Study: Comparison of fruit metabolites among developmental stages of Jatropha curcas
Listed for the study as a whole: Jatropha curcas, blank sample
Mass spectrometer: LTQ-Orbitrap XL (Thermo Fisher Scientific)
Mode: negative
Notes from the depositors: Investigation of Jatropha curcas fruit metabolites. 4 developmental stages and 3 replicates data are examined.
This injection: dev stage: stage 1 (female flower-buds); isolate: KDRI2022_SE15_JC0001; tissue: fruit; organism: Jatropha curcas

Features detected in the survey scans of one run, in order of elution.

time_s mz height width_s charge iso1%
1711 459.222 1.9e5 11 - -
1711 151.003 1.6e5 11 - -
1713 414.155 2.3e5 12 - -
1713 708.141 2.2e5 12 2 62
1713 573.362 1.8e5 9 - -
1718 697.210 1.1e6 356 1 31
1722 687.394 2.0e5 9 1 53
1726 727.389 1.9e5 9 1 35
1727 570.067 6.0e5 357 - -
1727 438.930 4.9e5 177 1 20
1727 219.965 3.7e5 430 - -
1727 442.924 3.1e5 179 1 19
1727 569.073 2.5e5 267 - -
1731 341.196 3.2e5 12 1 17
1734 543.279 1.8e5 12 - -
1736 449.274 5.1e5 14 1 25
1736 138.019 1.4e5 10 - -
1738 348.035 3.6e5 14 - -
1740 634.148 6.3e5 14 1 29
1740 571.086 5.0e5 10 1 35
1740 505.008 2.8e5 14 1 20
1741 719.348 3.5e5 10 1 30
1743 627.277 2.0e5 10 - -
1743 402.227 1.4e5 10 - -
1745 301.035 6.7e5 19 1 14
1745 531.243 1.4e5 9 - -
1747 327.217 2.6e5 11 - -
1747 643.238 1.5e5 11 1 38
1748 598.278 6.8e5 11 1 33
1748 751.374 4.5e5 12 1 42
1748 623.282 1.4e5 12 - -
1750 463.209 2.1e5 12 1 36
1752 783.400 2.5e5 12 1 25
1754 449.274 4.8e5 11 - -
1754 499.290 2.4e5 9 1 27
1754 878.445 1.4e5 9 1 68
1755 690.131 1.4e5 33 2 70
1755 579.149 1.3e5 9 - -
1757 962.496 1.8e5 83 1 64
1759 225.113 5.0e5 9 1 15
1759 243.123 4.3e5 9 - -
1759 808.331 3.1e5 9 1 37
1759 350.097 2.5e5 361 - -
1759 592.231 2.1e5 11 1 34
1761 207.102 4.1e5 9 1 9
1761 607.251 2.4e5 9 1 31
1761 527.321 2.1e5 12 - -
1761 615.373 1.9e5 16 1 30
1761 522.218 1.8e5 9 - -
1761 687.394 1.5e5 9 - -
1761 463.092 1.5e5 9 - -
1761 495.199 1.4e5 11 - -
1761 679.191 1.4e5 9 - -
1763 541.300 3.4e5 14 1 28
1764 162.953 1.1e6 85 1 7
1764 508.266 3.0e5 11 1 33
1764 660.396 2.4e5 362 - -
1766 1448.787 2.1e5 333 - -
1771 491.212 1.7e5 12 - -
1773 379.139 5.7e5 11 1 17
1773 304.112 2.9e5 357 - -
1773 445.243 2.1e5 11 1 19
1775 440.927 6.8e5 177 - -
1775 221.962 2.4e5 427 - -
1777 659.393 6.6e5 361 - -
1777 1146.687 4.7e5 359 1 41
1777 543.279 4.2e5 12 1 28
1777 1179.430 2.4e5 336 - -
1785 655.441 7.6e5 10 1 39
1785 164.950 1.9e5 276 - -
1785 171.102 1.4e5 10 - -
1792 329.232 1.8e5 10 - -
1799 390.212 9.6e5 12 1 18
1799 407.264 6.8e5 10 1 18
1799 571.347 3.4e5 15 1 30
1799 327.210 1.8e5 8 - -
1799 689.483 1.4e5 8 - -
1801 363.193 9.9e5 10 1 22
1801 485.310 6.5e5 10 1 30
1801 459.222 3.9e5 10 1 23
1801 211.134 2.5e5 12 1 11
1801 229.144 1.9e5 8 - -
1801 395.204 1.7e5 10 - -
1801 171.102 1.4e5 12 - -
1802 479.227 2.3e5 12 1 21
1802 833.576 1.4e5 7 1 52
1804 551.357 8.3e5 10 1 26
1806 455.264 8.9e5 10 1 21
1807 527.321 2.9e5 19 1 37
1809 596.318 8.3e5 10 1 32
1809 225.113 5.7e5 12 1 12
1809 613.357 5.4e5 16 1 35
1811 591.300 2.3e5 9 1 29
1814 1145.684 6.7e5 359 - -
1814 1178.427 4.5e5 356 - -
1816 329.029 4.1e5 10 1 16
1818 543.279 5.4e5 8 1 25
1820 737.358 2.4e5 8 1 35
1821 119.050 4.9e5 5 - -
1821 565.300 1.6e5 8 - -
1823 271.055 8.8e5 10 1 16
1823 385.053 3.4e5 20 - -
1823 622.171 1.4e5 15 1 43
1825 271.054 6.0e5 13 1 23
1825 271.042 1.7e5 11 - -
1825 271.045 1.6e5 15 - -
1826 119.050 1.1e6 10 1 7
1826 892.238 1.0e6 11 1 57
1826 606.124 9.2e5 15 1 33
1826 763.098 8.7e5 11 1 46
1826 227.071 2.9e5 11 1 12
1826 187.040 2.6e5 10 - -
1826 1372.750 1.7e5 18 1 43
1826 1101.387 1.5e5 13 1 50
1828 317.066 6.1e5 15 1 16
1828 491.029 5.6e5 18 - -
1828 271.068 2.8e5 13 1 18
1828 271.071 2.7e5 15 1 19
1828 543.145 2.0e5 8 - -
1828 271.043 1.7e5 11 - -
1828 851.173 1.6e5 11 1 65
1828 271.048 1.6e5 16 - -
1829 271.066 4.6e5 13 - -
1829 493.027 3.5e5 18 - -
1829 271.050 2.6e5 15 - -
1829 271.074 1.7e5 16 - -
1829 607.311 1.7e5 16 1 36
1831 307.037 2.7e5 20 1 18
1831 339.048 1.9e5 16 - -
1831 1371.747 1.9e5 16 - -
1831 273.076 1.6e5 10 - -
1836 596.319 2.4e5 8 1 21
1838 535.362 2.1e5 9 1 29
1839 563.284 1.5e5 10 - -
1841 576.293 1.3e5 11 - -
1843 1281.512 4.8e5 9 1 70
1843 1152.372 3.2e5 11 1 61
1843 591.246 3.2e5 11 1 38
1843 968.380 2.7e5 11 1 51
1843 237.076 2.1e5 12 1 16
1847 876.430 5.3e5 14 1 46
1847 545.331 3.8e5 14 1 34
1847 590.316 3.1e5 14 1 30
1847 563.297 2.3e5 14 1 34
1847 609.266 1.9e5 11 1 30
1847 125.024 1.4e5 18 - -
1848 423.001 5.0e5 11 1 19
1848 747.290 1.6e5 14 - -
1854 569.331 2.3e5 16 1 29
1854 439.269 1.6e5 12 1 27
1855 790.393 1.4e5 12 1 55
1859 479.227 5.5e5 11 1 27
1866 411.238 2.8e5 10 1 23
1868 509.310 1.9e5 10 - -
1873 1241.261 1.7e5 12 1 82
1874 491.029 6.3e5 10 1 21
1874 151.003 5.4e5 10 - -
1874 579.105 3.9e5 8 1 28
1874 307.037 3.0e5 10 - -
1874 317.066 2.6e5 10 1 18
1874 334.056 1.7e5 10 - -
1876 601.300 9.3e5 8 1 37
1876 119.050 1.5e5 12 - -
1878 549.201 6.2e5 17 1 26
1878 659.472 5.5e5 8 1 36
1878 365.209 4.4e5 19 1 18
1878 581.295 1.6e5 10 1 35
1879 678.341 1.1e6 29 1 36
1879 535.362 3.5e5 10 1 32
1879 211.134 1.7e5 12 - -
1881 392.228 3.1e5 17 1 23
1890 727.331 6.3e5 16 1 42
1895 313.034 6.4e5 11 1 14
1895 209.118 2.7e5 12 - -
1895 343.212 2.0e5 14 1 15
1897 227.128 4.4e5 11 1 13
1898 301.071 3.5e5 11 - -
1898 543.055 2.0e5 12 - -
1900 447.258 1.7e5 12 1 31
1902 269.045 7.8e5 12 1 14
1902 179.056 4.1e5 215 - -
1902 301.201 3.4e5 18 1 23
1902 242.175 1.6e5 11 - -
1902 832.404 1.6e5 18 1 48
1904 327.217 6.6e5 18 1 24
1904 323.186 1.8e5 14 - -
1904 874.414 1.3e5 21 1 64
1912 325.201 8.8e5 11 1 13
1912 350.097 2.6e5 382 - -
1912 112.985 1.8e5 138 - -
1914 344.978 1.0e6 12 1 8
1914 280.982 8.1e5 12 1 5
1914 315.050 2.9e5 18 1 20
1914 519.258 2.1e5 12 1 32
1916 578.308 2.1e5 11 1 40
1921 634.148 1.4e5 23 1 51
1923 543.279 7.1e5 11 1 22
1923 227.128 3.7e5 11 - -
1925 397.258 9.1e5 11 1 26
1930 164.950 2.6e5 108 - -
